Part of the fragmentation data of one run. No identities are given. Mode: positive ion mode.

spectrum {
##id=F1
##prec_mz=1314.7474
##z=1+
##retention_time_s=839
[90.9770]=25.1;[158.9641]=47.3;[174.0389]=5.1;[226.9514]=100.0;[308.1136]=4.8;[362.9264]=8.0;[424.8699]=5.7;[430.9110]=8.8;
[483.1642]=5.3;[498.8995]=6.2;[967.6625]=6.1;[1278.2761]=6.0
}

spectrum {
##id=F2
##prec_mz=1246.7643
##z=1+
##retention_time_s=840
[90.9771]=22.4;[132.9456]=4.0;[158.9639]=42.2;[159.9456]=3.6;[226.9514]=100.0;[294.9391]=4.2;[309.7050]=4.1;[362.9277]=16.0;
[430.9140]=12.1;[1176.7333]=4.7;[1204.2418]=4.5
}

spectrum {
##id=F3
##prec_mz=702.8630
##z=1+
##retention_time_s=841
[90.9772]=38.3;[158.9641]=48.4;[226.9515]=100.0;[294.9393]=4.2;[362.9262]=17.1;[430.9134]=4.9
}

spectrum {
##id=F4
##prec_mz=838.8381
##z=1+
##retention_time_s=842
[90.9771]=33.9;[158.9641]=47.2;[226.9514]=100.0;[294.9389]=4.1;[362.9262]=20.2;[430.9136]=16.2;[498.9012]=1.5
}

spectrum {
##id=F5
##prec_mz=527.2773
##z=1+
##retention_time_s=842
[122.9680]=0.6;[125.9359]=13.8;[153.0291]=0.7;[158.0339]=1.9;[181.0231]=3.0;[192.2403]=0.5;[195.0392]=3.5;[197.0184]=4.9;
[275.1972]=0.6;[309.7084]=0.7;[419.3263]=0.9;[424.3310]=15.1;[447.3218]=7.8;[463.3148]=7.7;[527.2776]=100.0
}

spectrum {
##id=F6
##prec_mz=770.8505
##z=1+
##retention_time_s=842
[90.9771]=37.4;[91.9504]=1.3;[158.9640]=47.9;[226.9514]=100.0;[294.9389]=4.1;[362.9260]=19.1;[430.9133]=8.4
}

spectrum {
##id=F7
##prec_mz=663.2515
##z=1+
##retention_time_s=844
[90.9770]=22.1;[91.9483]=13.6;[91.9537]=4.8;[158.9621]=4.4;[226.9514]=8.8;[332.2856]=4.1;[424.3329]=5.6;[460.2825]=5.7;
[463.3151]=5.0;[527.2772]=100.0;[599.2980]=5.7;[615.7856]=4.7;[657.4289]=4.9
}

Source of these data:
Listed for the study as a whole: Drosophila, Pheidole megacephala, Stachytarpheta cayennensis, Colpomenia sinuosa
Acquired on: Q Exactive
Sample: latitude and longitude as deposited: 21.65 N, 158.07 W; method: C18 reverse phase, positive mode, Q Exactive; material: insect; extract: methanol-water (4:1)
Dataset: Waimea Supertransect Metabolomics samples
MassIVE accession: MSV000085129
